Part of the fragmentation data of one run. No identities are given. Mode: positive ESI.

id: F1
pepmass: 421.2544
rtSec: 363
mass_to_charge: [315.098,333.122,131.050,338.142,363.174,421.257,244.056,366.179,383.699,121.098,223.112,374.685,376.154,283.112]
rel: [100,74,66,66,59,56,55,55,55,53,53,53,51,49]

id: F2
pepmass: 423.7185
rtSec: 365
mass_to_charge: [423.716,301.169,338.133,131.049,373.217,354.131,391.231,417.202,149.096,313.147,325.129,418.193,284.141,258.128]
rel: [100,12,12,10,9,8,7,7,7,7,7,6,6,6]

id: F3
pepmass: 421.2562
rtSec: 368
mass_to_charge: [374.185,421.252,315.098,142.086,287.103,121.100,361.252,317.162,335.152,275.087,362.671,260.135,302.142,310.135]
rel: [100,47,43,42,42,41,39,38,37,35,34,29,28,28]

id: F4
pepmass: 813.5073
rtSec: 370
mass_to_charge: [810.496,809.486,444.247,331.201,262.142,811.501,445.249,332.205,331.166,228.101,246.109,263.147,332.167,446.253]
rel: [100,98,82,77,70,53,51,50,47,33,28,26,26,25]

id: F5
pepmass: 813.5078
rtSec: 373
mass_to_charge: [810.493,444.248,445.251,331.200,811.499,809.486,331.165,332.201,262.143,228.102,218.117,263.145,359.197,543.319]
rel: [100,72,64,63,55,49,38,31,30,28,26,25,22,17]

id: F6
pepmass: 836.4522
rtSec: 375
mass_to_charge: [832.476,833.482,834.485,734.387,220.171,373.659,424.211,502.168,822.506,715.392,648.372,836.446,831.479,373.172]
rel: [100,71,25,7,6,6,6,6,5,5,5,4,4,4]

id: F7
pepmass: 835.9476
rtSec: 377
mass_to_charge: [832.476,831.470,833.480,373.166,423.713,288.163,430.733,830.478,431.712,834.383,402.243,647.343,452.222,432.699]
rel: [100,62,62,5,5,3,3,3,3,3,3,3,2,2]

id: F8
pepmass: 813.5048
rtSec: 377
mass_to_charge: [810.496,444.248,331.200,445.251,809.489,332.202,262.143,811.500,228.101,331.166,263.145,359.196,218.115,229.102]
rel: [100,76,75,66,57,54,53,51,33,26,21,21,16,15]

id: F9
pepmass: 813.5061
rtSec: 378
mass_to_charge: [331.201,444.248,810.496,809.489,445.250,262.143,811.502,332.204,246.111,228.101,359.196,331.167,332.171,446.251]
rel: [100,84,78,71,65,62,50,38,33,33,31,26,21,21]

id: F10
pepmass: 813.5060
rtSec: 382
mass_to_charge: [810.497,331.201,444.250,445.251,809.487,811.500,262.143,228.100,332.203,331.162,359.195,263.146,332.165,246.112]
rel: [100,82,66,63,55,52,51,41,40,36,24,23,18,18]

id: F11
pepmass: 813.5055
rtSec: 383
mass_to_charge: [444.248,810.494,811.503,445.251,331.201,809.487,262.142,331.166,332.204,228.099,359.194,544.316,263.145,333.205]
rel: [100,99,94,93,89,75,63,54,46,40,34,22,22,20]

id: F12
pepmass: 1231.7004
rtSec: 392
mass_to_charge: [423.719,827.961,827.458,828.466,828.968,424.221,424.724,829.464,425.224,847.430,808.482,444.237,425.733,830.461]
rel: [100,98,79,52,45,43,15,14,12,11,9,8,7,6]

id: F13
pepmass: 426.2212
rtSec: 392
mass_to_charge: [423.718,424.221,356.155,131.049,416.221,417.207,374.173,297.090,423.839,294.147,122.106,361.244,333.111,157.105]
rel: [100,95,16,15,13,13,12,11,9,8,8,8,8,8]

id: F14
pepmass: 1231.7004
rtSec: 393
mass_to_charge: [827.961,827.457,423.718,828.463,424.219,828.967,424.723,846.436,808.490,829.466,829.963,425.223,444.245,847.429]
rel: [100,93,82,64,51,27,22,14,9,9,8,8,7,6]

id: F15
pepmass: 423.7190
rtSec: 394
mass_to_charge: [423.718,196.133,417.203,315.098,131.048,361.253,333.115,200.104,374.173,338.136,121.101,313.153,357.146,168.141]
rel: [100,12,11,11,8,7,7,6,6,6,5,5,5,5]

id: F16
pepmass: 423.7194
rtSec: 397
mass_to_charge: [423.720,375.183,315.099,142.087,357.149,297.264,333.106,417.206,325.140,109.108,198.003,205.091,274.104,317.153]
rel: [100,8,7,7,7,6,6,6,5,5,5,5,5,5]

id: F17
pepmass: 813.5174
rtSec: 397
mass_to_charge: [331.201,444.248,810.498,445.251,811.503,331.166,262.143,809.486,332.205,228.100,359.196,263.145,813.516,218.118]
rel: [100,88,77,60,49,44,41,34,33,25,22,20,19,18]

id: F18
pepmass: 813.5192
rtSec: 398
mass_to_charge: [331.200,444.247,810.500,262.142,811.501,445.253,331.165,332.204,359.195,809.490,228.101,332.169,246.112,813.522]
rel: [100,99,84,73,59,54,53,49,43,31,30,28,28,26]

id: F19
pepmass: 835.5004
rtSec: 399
mass_to_charge: [832.481,833.485,831.473,835.500,452.215,648.357,647.347,650.372,709.357,734.415,733.411,708.355,649.372,453.214]
rel: [100,54,43,21,10,8,6,5,4,4,4,4,4,4]

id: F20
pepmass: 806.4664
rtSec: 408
mass_to_charge: [331.199,444.247,262.143,331.168,228.101,246.110,359.195,445.250,806.461,332.204,217.152,543.317,218.116,263.148]
rel: [100,82,47,32,30,27,25,24,22,19,14,12,10,7]

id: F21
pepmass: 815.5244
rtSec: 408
mass_to_charge: [812.511,444.248,813.518,331.201,262.142,331.166,445.250,332.202,359.195,811.506,224.199,228.098,360.194,217.154]
rel: [100,94,80,78,56,47,45,41,37,30,27,26,26,22]

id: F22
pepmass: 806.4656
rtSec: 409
mass_to_charge: [331.201,444.247,331.164,262.143,246.111,228.100,218.117,359.192,806.465,332.204,543.321,445.250,332.167,217.154]
rel: [100,62,38,37,30,24,24,22,19,16,14,11,11,8]

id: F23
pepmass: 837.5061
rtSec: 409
mass_to_charge: [834.495,835.497,833.487,717.417,650.368,453.220,734.417,837.498,735.423,452.209,292.184,291.147,709.363,736.425]
rel: [100,65,29,8,7,7,7,6,5,5,4,4,4,4]

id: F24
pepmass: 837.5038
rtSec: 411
mass_to_charge: [834.495,835.501,833.485,650.377,735.426,651.382,453.210,736.435,452.216,837.500,822.496,353.145,734.412,717.419]
rel: [100,48,23,8,6,6,5,4,4,3,3,3,3,3]

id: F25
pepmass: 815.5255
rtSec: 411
mass_to_charge: [331.199,812.515,444.248,813.516,262.143,445.249,332.202,331.166,359.198,543.314,246.110,218.117,228.102,811.508]
rel: [100,97,96,53,49,38,37,28,20,19,19,17,15,15]

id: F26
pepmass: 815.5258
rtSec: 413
mass_to_charge: [331.199,444.248,812.511,445.250,813.515,262.144,332.204,228.102,331.164,359.197,811.500,332.169,263.145,246.114]
rel: [100,98,91,59,57,51,45,44,40,35,34,26,21,20]

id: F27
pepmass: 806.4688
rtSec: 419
mass_to_charge: [331.200,444.247,262.142,331.165,228.100,359.194,246.110,424.278,218.117,543.316,445.247,208.135,806.463,788.514]
rel: [100,72,59,58,36,34,27,18,15,15,15,14,12,11]

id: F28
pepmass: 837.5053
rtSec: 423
mass_to_charge: [834.496,835.499,833.485,735.430,717.419,837.512,651.378,718.419,650.371,649.367,734.415,452.212,709.364,832.477]
rel: [100,65,33,11,8,8,6,5,5,5,5,5,5,4]

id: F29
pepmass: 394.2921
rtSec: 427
mass_to_charge: [394.291,334.268,392.311,312.290]
rel: [100,13,11,6]

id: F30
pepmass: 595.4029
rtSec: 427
mass_to_charge: [335.188,317.178,336.192,318.180,317.132,319.180,301.199,337.188,171.116,321.154,358.204,164.075,225.107,303.190]
rel: [100,86,33,20,7,7,6,5,5,5,5,4,4,4]

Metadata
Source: Alcyonacea (coral)
Acquired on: maXis 4G
Preparation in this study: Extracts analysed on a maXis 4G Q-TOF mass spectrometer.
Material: coral extract
Method: maXis 4G, LC-MS/MS
Title: SIO coral
